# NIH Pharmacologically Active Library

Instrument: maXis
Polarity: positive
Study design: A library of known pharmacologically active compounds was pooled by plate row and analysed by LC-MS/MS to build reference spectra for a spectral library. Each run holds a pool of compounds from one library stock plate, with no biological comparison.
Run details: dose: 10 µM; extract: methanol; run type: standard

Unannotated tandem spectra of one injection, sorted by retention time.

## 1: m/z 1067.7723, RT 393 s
313.1902	22
384.8344	22
413.2581	20
454.5106	35
492.7025	21
534.8990	23
537.3951	92
539.4011	19
549.4049	22
551.4142	19
553.3771	100
554.3549	56
554.3865	19
555.3633	56
556.3594	19
574.0228	22
595.0801	21
650.6871	20
670.7468	21
854.5880	25
908.6985	29
1048.3102	22

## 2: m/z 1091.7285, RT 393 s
140.8665	15
240.9574	21
242.9537	15
295.0942	14
303.2809	16
405.3536	13
409.1419	45
410.1535	14
411.1421	18
412.1309	13
412.1582	16
475.1890	14
498.9738	16
538.4072	17
577.3288	100
577.4661	13
577.7292	16
578.3405	19
578.4136	15
580.3230	47
942.6085	13
945.5500	13

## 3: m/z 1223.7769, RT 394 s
352.8809	13
357.1374	15
409.1291	36
409.1562	26
410.8460	13
482.8953	13
521.3970	13
534.6740	14
538.3933	12
539.3833	13
552.8252	13
555.3739	13
573.3649	14
577.2298	12
577.3275	100
578.3343	31
579.3332	43
580.3239	19
694.9360	13
709.3604	28
710.3905	15
711.3649	13

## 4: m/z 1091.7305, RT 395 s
175.0281	18
236.9212	23
240.9590	47
242.9526	21
336.8036	19
363.1956	19
382.8451	22
409.1403	33
410.1524	25
411.1482	39
413.1331	23
537.3883	50
538.3877	40
539.3826	19
540.3815	19
577.3282	100
578.3307	19
578.3425	49
579.3273	59
580.3433	33
581.3604	30
631.6712	19

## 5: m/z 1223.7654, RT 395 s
240.9561	23
321.2656	18
356.3286	19
409.1482	33
410.1599	21
460.4272	26
477.0689	16
482.7940	16
510.9011	18
537.3875	50
558.7979	16
577.3307	98
578.3401	100
579.3307	48
580.3356	39
581.3124	23
634.8317	17
640.2693	24
660.7214	19
709.3795	48
711.4337	18
901.8822	24

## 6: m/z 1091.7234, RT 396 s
156.9964	17
219.0113	20
240.9618	48
241.9540	20
371.1825	17
372.9370	18
374.4375	17
402.8570	17
409.1414	35
411.1411	24
484.7954	22
535.3324	19
537.3782	24
539.3972	18
560.6917	18
577.3265	100
578.3358	27
578.3515	55
579.3374	76
580.3236	31
637.5687	19
881.1551	18

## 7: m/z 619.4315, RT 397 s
168.9315	12
172.9467	15
176.9721	12
205.9687	19
211.0383	12
216.9812	13
222.9438	13
230.9997	12
240.9562	19
242.9538	31
292.7777	15
313.1841	12
321.1845	12
385.1591	13
403.1845	18
409.1437	20
537.3661	14
538.4232	13
577.3239	13
578.3280	13
578.3398	20
619.4370	100

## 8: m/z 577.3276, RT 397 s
115.0847	18
149.0665	22
169.9393	15
239.0775	19
240.9619	15
241.1465	19
242.9584	15
263.1969	16
293.2274	14
309.2061	18
326.8524	23
385.2099	19
394.4329	13
409.1508	14
411.1373	20
439.3387	19
513.2402	13
531.1278	15
539.3796	13
546.7266	12
575.3688	14
575.4116	100

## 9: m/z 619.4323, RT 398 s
97.0873	12
134.9489	11
167.0175	12
168.9406	13
173.1249	12
204.9559	12
216.9781	13
222.9439	18
240.9615	30
241.9685	14
242.9600	12
243.9555	23
245.0199	12
258.9680	12
315.2200	12
409.1471	17
537.3930	25
577.3366	26
578.1420	12
579.3459	21
616.3329	12
619.4363	100

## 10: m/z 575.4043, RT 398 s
108.0471	9
121.0622	11
168.9342	13
170.9364	12
200.8648	12
202.7677	8
222.9397	11
240.9596	21
242.9431	12
287.0809	11
291.1794	9
301.1397	11
341.0663	8
359.2325	9
409.1313	10
409.4442	12
485.0901	11
490.4089	10
523.4817	13
540.8879	9
563.7132	13
575.4120	100

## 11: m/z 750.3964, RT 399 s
90.9358	14
245.0791	13
323.1567	14
381.1270	15
400.2693	14
419.2160	13
501.0712	16
537.4039	38
551.4047	15
677.3264	14
693.1547	15
693.3598	24
694.3133	15
696.3549	27
705.5820	14
709.3727	100
709.4521	17
710.3849	58
711.3732	38
712.3771	25
712.4453	14
713.3857	28

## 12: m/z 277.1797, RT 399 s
118.1562	43
121.0293	46
126.9504	30
128.0656	26
144.9617	35
149.0241	100
156.8920	48
163.1433	35
165.0939	42
180.0917	55
187.1196	30
201.1046	37
220.1620	37
233.1901	34
237.0998	44
261.1924	29

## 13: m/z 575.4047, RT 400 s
97.0990	14
121.0949	13
128.0340	10
140.8927	10
168.9341	10
186.9508	11
209.8430	10
218.1053	15
222.9473	12
231.1731	12
240.9640	10
241.9605	12
242.9519	10
258.1677	13
361.2345	10
382.8423	11
385.1513	10
423.3009	12
501.4898	12
525.1905	12
572.3607	10
575.4123	100

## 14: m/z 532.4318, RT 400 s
106.1090	49
115.0185	56
116.0304	66
118.0783	45
143.0157	100
144.0261	40
161.0223	73
195.1402	48
216.9818	76
234.9927	42
245.0197	49
246.8144	55
309.1885	45
327.1619	42
329.2127	42
339.3150	42
385.1696	51
386.1682	59
403.1860	48
408.4257	49
498.6012	40
527.9172	47

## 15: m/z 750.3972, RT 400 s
129.9917	20
143.0009	18
147.1047	21
237.0200	22
333.0636	17
403.1653	18
403.2772	20
431.1213	20
472.7849	17
491.1494	18
523.2094	17
538.4047	16
542.3328	20
577.3284	18
619.0557	19
683.4262	17
693.3377	47
709.3765	100
710.1994	18
710.3813	73
711.3840	60
712.3736	17

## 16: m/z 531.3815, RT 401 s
104.9985	14
113.1286	8
123.1205	6
143.0189	22
144.9591	6
161.0096	8
216.9888	7
234.9895	9
304.1310	6
338.2231	7
360.1570	6
385.1706	17
387.1810	6
403.2130	7
424.7351	6
452.5019	8
491.2506	6
496.3502	7
515.3613	7
529.3217	7
529.8073	8
531.3837	100

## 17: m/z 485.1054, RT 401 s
125.0249	58
131.0832	61
165.0196	83
197.1080	76
224.0863	100
227.1686	71
228.0484	100
235.8630	64
237.0750	69
241.1437	58
255.8255	54
261.1375	56
297.3520	64
324.8653	90
330.8007	73
340.1586	76
360.7918	76
388.2627	71
392.8609	58
399.2143	61
403.9927	53
449.1886	56

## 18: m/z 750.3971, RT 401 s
171.0229	10
180.0354	11
236.0189	11
242.9552	11
251.0852	13
255.9115	10
309.2198	10
318.3725	12
333.0634	11
416.2784	10
478.4796	11
537.3926	15
538.4009	14
559.5522	11
666.2755	11
693.3396	16
694.3351	13
695.3612	14
700.4359	10
709.3778	100
710.3747	58
711.3850	28

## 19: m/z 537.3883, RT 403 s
145.9723	4
171.1090	4
191.1378	4
202.9633	4
208.8955	4
209.1631	3
216.9877	9
220.8713	4
234.9973	7
253.0193	4
258.0815	3
270.2113	4
287.1314	4
313.1525	4
369.2075	8
370.2042	4
371.2175	3
385.1694	4
427.2290	4
438.8300	4
496.4038	4
537.3924	100

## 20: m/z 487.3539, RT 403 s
109.0944	57
170.0795	75
172.8630	89
199.0073	77
216.9902	59
245.8274	73
250.0363	57
292.8920	100
339.0732	63
346.7245	82
351.2794	55
372.7993	50
381.2007	54
425.2443	59
434.5294	98
442.2137	57
444.2419	54
449.1721	54
476.6619	86
482.7519	57
485.2127	55
485.3486	57

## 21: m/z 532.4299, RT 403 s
105.9307	36
143.0186	100
144.0214	51
145.0096	47
147.0878	42
161.0274	47
164.1974	48
166.0774	37
179.0301	50
216.9722	36
218.0936	44
234.9910	64
253.0035	40
287.0370	44
330.8335	53
331.1449	43
352.8105	43
359.7872	51
386.1833	43
410.2419	52
410.9920	57
530.3896	37

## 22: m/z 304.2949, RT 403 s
117.0747	41
134.9466	41
137.9434	40
139.0349	48
152.0043	59
160.1119	44
172.8107	47
173.1091	46
173.8982	37
176.1760	51
191.1680	45
212.2355	100
213.2426	49
216.9722	37
218.8997	12
223.8690	33
262.1615	51
265.1639	33
276.1393	34
297.2287	44

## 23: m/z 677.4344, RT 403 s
107.9664	89
121.0731	67
179.9607	74
182.9448	64
216.9781	70
219.1767	74
242.9275	56
314.1536	74
314.2030	54
319.0692	70
385.1826	62
403.1414	57
429.9238	61
438.0923	54
485.8706	57
489.2634	92
495.2692	80
511.2402	59
537.3523	59
537.4028	100
539.3936	56
631.4631	61

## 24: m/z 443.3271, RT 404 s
74.1031	65
128.9862	67
158.9931	63
173.0253	69
180.9471	96
184.8936	76
222.9884	61
233.2204	78
234.9928	63
237.0170	100
255.1128	76
283.1554	96
285.8479	69
290.2257	56
299.8940	69
320.1332	98
373.1606	69
385.1748	78
388.1807	72
421.1824	67
426.2340	57
430.2292	57

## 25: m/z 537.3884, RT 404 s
126.9553	3
144.9641	3
158.9580	3
172.9232	3
189.1206	3
201.0228	3
214.1610	3
216.9832	3
220.9719	3
235.9977	3
254.3095	3
300.2733	3
369.2074	4
385.1803	3
387.0874	3
404.2092	3
439.7395	3
489.3428	3
495.8098	3
519.3775	3
535.3256	3
537.3942	100

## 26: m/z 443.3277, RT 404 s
45.9746	9
133.0986	10
137.9925	9
139.8905	11
162.0063	17
193.9549	16
216.9899	16
220.8832	13
236.9128	16
240.1127	12
263.8206	15
266.9073	13
295.1461	10
296.2071	11
330.1027	11
392.4315	8
398.4634	7
405.3144	10
425.3223	14
439.7896	7
441.2810	20
443.3326	100

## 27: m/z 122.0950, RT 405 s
68.6062	41
106.0640	39
107.0727	100
108.6437	41
122.0965	60

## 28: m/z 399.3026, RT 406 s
95.0874	10
107.0830	11
123.1205	9
123.9811	11
130.9283	9
160.8530	8
248.0698	10
265.0438	8
267.0501	11
338.9154	9
397.6927	6
399.3071	100

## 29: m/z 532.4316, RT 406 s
56.9173	28
115.0355	18
131.9346	24
143.0138	100
146.0155	18
162.0290	23
167.1409	30
182.1917	18
216.9907	24
234.9951	17
252.9938	19
262.9256	19
321.3734	32
336.9432	23
343.1460	21
385.1741	23
386.1791	17
402.8015	28
403.1776	24
419.2604	22
444.3171	17
487.3323	26

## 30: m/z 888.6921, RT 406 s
201.2117	14
210.9833	12
242.8405	9
256.9091	11
347.9669	11
356.2769	9
356.3859	9
372.1642	13
372.2036	13
374.2997	100
374.4110	10
375.3054	28
376.2619	9
377.2664	11
415.0813	10
416.8797	11
426.1351	11
449.9103	10
537.3899	20
538.4019	10
575.0587	11
603.7156	14

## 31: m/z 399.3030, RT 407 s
100.0751	79
107.0808	70
121.1014	77
129.9848	43
130.1391	49
162.9041	66
186.9287	58
202.0821	74
207.1326	75
218.1403	89
224.0146	96
226.1078	60
260.8929	70
262.9673	83
266.8970	74
283.2756	74
289.1548	100
323.1526	70
329.9503	62
331.0901	72
356.2015	74
362.9952	38

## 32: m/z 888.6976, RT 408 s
117.0853	9
149.0955	10
220.9597	10
255.2431	11
267.2223	9
291.3317	12
313.9662	10
367.4379	10
374.0333	9
374.3020	100
375.2199	9
375.2548	10
375.3051	28
376.3177	19
377.2545	9
377.3217	9
387.1768	9
516.8079	9
537.2500	11
537.3923	23
558.4554	12
822.7377	10

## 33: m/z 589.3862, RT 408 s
124.9781	24
139.1450	30
189.1614	25
204.9442	16
227.1745	20
253.8618	17
272.1546	16
277.1618	32
304.1134	27
331.1010	16
355.2217	18
403.1817	26
407.2675	27
408.2321	25
408.9361	26
414.7931	18
509.9756	25
532.3296	21
543.3987	16
545.3677	18
586.4836	16
589.3824	100

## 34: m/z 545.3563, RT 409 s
63.9307	56
96.1323	19
140.8948	83
197.0545	100
212.1090	56
218.9964	60
233.8433	56
280.7484	46
324.9544	48
330.8109	71
405.1530	62
411.2977	57
413.2416	62
442.2461	43
455.3465	73
504.7700	62

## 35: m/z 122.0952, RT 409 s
106.0685	51
107.0752	100
108.9216	26
120.0761	41
122.0925	32

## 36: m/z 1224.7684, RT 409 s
158.9626	8
164.2098	8
240.9536	10
242.9581	13
315.2049	8
398.8239	9
409.1399	23
414.8332	9
438.7955	9
501.1009	9
538.3839	11
577.3320	100
578.3376	30
579.1984	9
579.3329	61
580.3279	25
582.3297	12
709.3841	29
710.3864	16
711.3506	9
712.3661	14
796.5949	9

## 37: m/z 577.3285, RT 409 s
77.8886	27
154.2007	31
168.9389	26
182.9928	27
184.8782	38
191.9526	36
221.0038	39
236.7988	30
240.9586	100
241.9630	26
242.9610	27
283.8417	37
288.0656	26
309.0618	42
317.7756	32
328.8193	26
343.3334	34
411.1220	38
411.1575	28
575.3723	32
575.3909	27
577.3310	26

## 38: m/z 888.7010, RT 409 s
100.1048	9
152.8172	15
247.0953	13
286.8980	10
311.1227	12
347.7509	12
372.1645	10
374.3033	100
375.1385	15
375.1886	9
375.3134	29
376.2912	10
376.3154	9
377.1915	9
377.2006	11
395.1794	13
465.8374	12
537.3904	16
596.3281	12
634.4459	9
725.7598	11
869.9761	10

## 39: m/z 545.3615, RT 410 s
142.9245	24
155.0150	31
163.8275	46
186.9695	28
193.0851	29
218.1138	25
218.9730	29
220.9715	45
231.1486	25
311.2774	25
313.8145	31
323.7001	25
331.1081	31
380.0934	31
403.1247	26
408.2440	31
437.1297	24
499.3722	34
505.3564	42
511.1538	30
542.2995	34
545.3674	100

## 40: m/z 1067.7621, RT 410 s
283.7748	30
301.9582	29
304.3043	24
311.1616	29
313.1855	31
385.1780	24
386.2648	26
420.8754	25
460.7910	26
517.5229	22
537.3965	77
538.3834	70
546.6512	31
551.4061	45
552.3986	24
552.4276	47
553.3635	100
553.4759	26
554.3834	59
555.2560	42
555.3738	35
866.5459	28

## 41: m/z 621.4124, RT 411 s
121.0947	37
141.0225	38
164.9376	35
182.9391	29
185.0395	31
222.9375	31
240.9614	86
242.9515	100
247.8783	34
282.8937	32
316.1954	29
337.1073	27
342.1766	31
345.7017	27
409.1087	30
409.1621	35
410.1565	28
453.1326	27
536.3552	30
577.3280	41
578.2939	33
605.1291	33

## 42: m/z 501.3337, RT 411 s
115.9638	16
135.1106	15
141.9885	14
161.0246	20
199.1698	11
200.0387	11
210.0820	12
222.1477	14
227.1624	16
246.0985	15
269.1355	13
309.7448	15
319.0793	10
321.1947	12
371.3934	19
391.8316	11
399.2378	15
448.6779	12
455.3389	16
462.2063	18
494.8388	17
501.3379	100

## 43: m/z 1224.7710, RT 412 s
158.9652	8
226.9585	8
240.9590	25
391.4062	9
409.1463	31
410.1686	9
513.7310	8
546.9584	9
577.1602	8
577.3318	100
578.3283	28
579.3274	44
580.3337	19
581.3278	14
582.3407	11
667.0920	8
709.3781	24
709.5620	7
710.3798	8
711.3726	21
712.3771	22
760.9222	7

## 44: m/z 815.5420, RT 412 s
120.9765	23
160.8857	23
247.1331	23
248.9606	14
300.1624	23
302.1416	23
316.8824	13
357.1938	21
371.1480	14
373.2368	18
407.2192	18
450.2730	20
452.4422	13
460.7483	19
495.0646	19
532.3019	14
537.3911	100
538.3947	35
608.9198	18
812.5500	19
813.5342	32
813.5673	13

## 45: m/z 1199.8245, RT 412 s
279.0903	10
319.2963	12
343.9019	13
400.2844	12
504.9359	11
513.4017	10
537.3948	100
538.3960	36
539.4090	14
541.1460	11
545.7628	10
558.7939	10
607.3877	11
657.3093	12
663.4316	10
685.4402	24
686.4224	13
687.4309	20
728.6857	11
834.7472	10
1055.8767	15
1197.7637	11

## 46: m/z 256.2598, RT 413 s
92.1009	31
133.9771	51
141.0651	87
151.8618	64
154.0724	29
157.0887	55
167.0816	66
171.8594	84
184.1094	64
191.1017	100
191.1705	33
196.0419	78
201.0733	87
210.0590	9
212.1093	93
214.2161	33
225.1332	47
238.1702	67
238.2593	49
253.9570	58

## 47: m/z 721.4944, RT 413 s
183.0226	76
186.9315	76
226.9488	90
330.1312	80
331.0943	76
343.7950	63
371.1712	57
382.2191	55
469.8504	78
498.2675	71
501.2976	92
514.2953	100
537.1256	65
537.4070	63
538.3903	59
607.2955	84
609.0281	88
635.3345	86
661.3983	57
665.5972	63
681.0341	78
719.0470	57

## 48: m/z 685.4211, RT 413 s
162.9346	50
173.0748	26
218.2051	51
230.0727	52
246.8580	38
376.9685	48
385.0533	33
386.0772	38
395.3699	59
396.8316	53
510.7177	37
515.0223	44
530.9025	34
537.3823	100
537.4762	49
555.0178	26
564.8187	36
570.3429	34
596.8345	57
630.2925	29
630.3825	47
683.4203	34

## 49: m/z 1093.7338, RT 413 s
155.1043	14
170.9317	10
201.0084	11
240.9639	20
243.1134	10
308.9118	10
314.8380	11
383.6563	11
409.1488	45
411.1466	17
478.7668	11
535.5721	10
537.3995	10
550.3760	11
561.1256	11
577.3298	100
578.3429	32
579.3320	61
580.3345	18
589.1089	10
604.5763	12
677.4341	12

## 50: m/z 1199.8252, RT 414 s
226.9406	10
240.7821	10
288.9180	12
349.8368	11
386.2493	9
407.0587	10
429.4034	10
435.1888	13
535.0104	11
537.3923	100
538.3980	36
539.4033	21
540.4222	21
559.7827	11
621.6775	11
685.4351	29
685.4410	53
686.4388	12
718.4654	13
751.1920	12
751.3229	12
910.9023	10

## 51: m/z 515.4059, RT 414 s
51.0325	9
89.0079	13
91.0004	9
101.9698	10
105.0029	28
115.0210	35
117.0361	8
133.0315	22
141.0772	8
143.0171	100
144.0252	8
145.0149	9
161.0267	27
163.1434	8
189.1426	8
203.0911	8
223.1283	9
279.1109	8
329.2211	8
331.1271	10
336.8342	8
404.2134	8

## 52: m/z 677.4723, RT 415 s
153.0959	30
195.9364	19
216.9838	21
224.9993	20
253.0100	18
313.1492	18
329.1092	18
343.4268	18
408.3738	27
415.1914	21
439.2015	24
454.2360	18
537.3912	44
538.3945	39
538.4020	22
551.3182	18
593.2720	25
602.4799	19
661.7273	18
675.0494	20
675.4580	43
677.4770	100

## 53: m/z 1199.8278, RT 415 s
100.9273	9
368.9894	9
409.9439	10
412.7940	8
423.4774	9
441.0220	7
488.9557	8
491.7853	9
534.9332	9
537.1359	9
537.3942	100
538.4002	33
539.2507	8
539.3994	12
685.4227	32
686.4446	16
687.4471	12
689.4343	8
767.2513	10
835.3878	8
929.5488	8
1130.7629	8

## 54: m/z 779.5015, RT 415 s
117.0902	68
120.9593	60
175.1184	100
194.9347	65
220.9336	59
230.1516	84
267.1286	64
329.2103	86
335.2506	54
344.1870	64
356.8375	52
357.1609	60
365.7430	52
421.1052	52
442.8757	54
512.3528	56
537.3896	94
554.3815	76
558.4379	75
741.3467	57
775.5765	57
776.6246	62

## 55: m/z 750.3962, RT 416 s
147.1180	9
253.0057	9
299.1420	9
301.0142	9
301.1316	8
314.1031	9
317.0377	10
387.1878	8
401.1841	8
419.2021	8
537.3868	15
579.3463	9
693.3408	25
694.3583	17
695.3403	12
696.3284	9
709.3766	100
709.4811	8
710.3805	50
711.3773	42
712.3837	15
713.3758	11

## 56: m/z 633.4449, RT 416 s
189.0433	13
201.9289	10
204.0500	12
205.9194	14
206.0479	15
252.9614	11
261.1335	9
288.9207	11
301.1420	12
385.1539	11
387.2230	14
400.1403	11
403.1759	9
440.9407	10
495.3383	11
520.8054	12
537.3734	9
537.4057	13
547.5347	11
594.0259	11
619.3903	11
633.4542	100

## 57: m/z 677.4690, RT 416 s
174.9965	20
194.9700	20
203.1456	26
216.9802	25
217.1973	20
222.9133	25
241.1431	27
280.0981	21
340.0072	21
405.2848	20
455.1903	26
474.2558	24
498.3373	26
518.0745	20
526.9189	20
537.4036	41
538.3949	33
552.3049	24
629.4418	24
669.9468	28
675.4830	28
677.4702	100

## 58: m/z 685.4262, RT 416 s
173.0771	19
178.9283	12
180.9520	12
185.1475	12
242.1579	14
273.0544	12
314.1772	15
357.1367	12
407.2064	16
438.7658	12
484.7463	13
493.1038	13
520.0925	14
537.3919	12
561.2704	13
562.6860	14
572.3444	13
584.7340	16
630.3860	13
667.0701	23
683.4234	24
685.4333	100

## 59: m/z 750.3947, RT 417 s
147.1146	11
269.0923	8
387.1990	9
396.9610	6
441.2871	7
471.1340	10
521.2233	8
596.0741	6
631.4247	7
637.2741	8
653.3214	16
654.3069	10
679.3290	7
693.3460	33
694.3503	17
695.3472	17
696.3477	15
709.3766	100
710.3813	47
711.3761	53
712.3724	28
713.3876	14

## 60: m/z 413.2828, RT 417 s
93.0658	28
119.0877	68
177.1593	58
178.0213	74
181.0188	68
182.9978	100
190.0460	89
196.0997	83
203.0729	75
214.0959	45
232.2082	81
241.9532	93
272.9916	17
306.2020	98
330.1119	89
374.1784	81
396.3347	32
396.3664	75
410.6754	40
411.2605	81

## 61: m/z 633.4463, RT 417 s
62.9335	19
156.1243	17
208.1386	16
214.1600	16
231.9414	13
257.7574	14
280.0146	12
301.1396	12
311.2941	13
329.0857	14
339.1559	19
364.1743	18
370.8823	13
390.3111	13
393.1593	12
405.2122	16
425.2545	17
458.0508	18
465.3167	18
503.0346	15
504.8136	14
633.4517	100

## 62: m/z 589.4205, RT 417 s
148.9347	5
162.9341	6
234.9856	8
242.1235	8
243.1684	6
321.8826	7
326.1568	6
336.2845	5
348.1809	5
353.2576	5
384.7708	6
405.8415	12
411.0546	6
419.1527	6
421.3111	6
458.3703	6
476.7204	8
546.6123	6
550.3974	6
581.9547	5
585.5470	10
589.4234	100

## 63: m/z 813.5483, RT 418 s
158.9572	35
161.0392	41
161.9929	37
265.1010	33
271.2056	32
292.1636	48
320.8835	32
332.1873	31
369.2053	30
442.7894	34
457.2886	32
482.5134	30
532.8377	41
537.1237	31
537.3939	100
538.4032	57
541.5056	34
575.3571	32
750.5021	37
768.3334	31
798.0206	38
811.5470	34
